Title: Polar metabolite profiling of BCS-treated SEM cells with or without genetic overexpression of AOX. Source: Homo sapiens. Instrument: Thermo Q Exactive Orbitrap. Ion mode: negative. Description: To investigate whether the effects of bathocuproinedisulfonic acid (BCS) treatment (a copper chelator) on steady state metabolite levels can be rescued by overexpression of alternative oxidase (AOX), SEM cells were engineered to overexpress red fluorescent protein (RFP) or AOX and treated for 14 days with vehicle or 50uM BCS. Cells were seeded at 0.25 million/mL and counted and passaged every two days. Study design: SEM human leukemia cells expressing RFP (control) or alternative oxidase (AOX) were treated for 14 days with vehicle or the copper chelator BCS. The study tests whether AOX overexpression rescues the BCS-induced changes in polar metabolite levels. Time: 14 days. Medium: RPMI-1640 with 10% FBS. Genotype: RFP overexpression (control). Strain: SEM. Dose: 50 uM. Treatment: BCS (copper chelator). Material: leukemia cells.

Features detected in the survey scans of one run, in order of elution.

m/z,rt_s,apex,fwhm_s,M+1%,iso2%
151.001,180,1.1e5,12,-,-
96.999,180,9.8e4,8,-,-
139.994,180,6.5e4,12,-,-
133.017,180,6.3e4,9,-,-
220.147,180,6.0e4,5,-,-
508.946,180,6.0e4,23,-,-
519.068,181,4.9e5,25,-,-
368.966,181,2.9e5,17,-,-
533.991,181,2.5e5,14,-,-
260.034,181,2.0e5,20,-,-
260.530,181,1.4e5,9,25,-
133.087,181,1.2e5,12,-,-
207.995,181,1.1e5,33,-,-
846.593,181,9.3e4,8,-,-
183.102,181,8.0e4,15,-,-
173.118,181,6.6e4,8,-,-
225.150,183,6.5e4,8,-,-
521.991,183,6.3e5,20,-,-
166.985,183,2.9e5,74,-,-
407.002,183,2.8e5,26,-,-
492.876,183,2.5e5,24,-,-
145.051,183,1.5e5,80,-,-
123.008,183,1.1e5,6,-,-
523.989,183,8.2e4,21,-,-
346.981,183,7.3e4,21,-,-
154.087,183,7.1e4,9,-,-
222.965,183,7.1e4,39,-,-
113.036,183,6.6e4,9,-,-
221.022,183,6.3e4,5,-,-
522.853,184,8.6e4,28,-,-
148.946,184,1.6e5,30,-,-
520.071,184,1.4e5,29,-,-
222.993,184,1.3e5,6,-,-
536.094,184,1.1e5,26,-,-
541.050,184,9.4e4,24,-,-
354.052,184,8.7e4,14,-,-
137.024,184,8.3e4,21,-,-
464.992,184,6.0e4,5,-,-
408.004,186,7.8e4,26,-,-
397.947,186,1.4e6,23,-,-
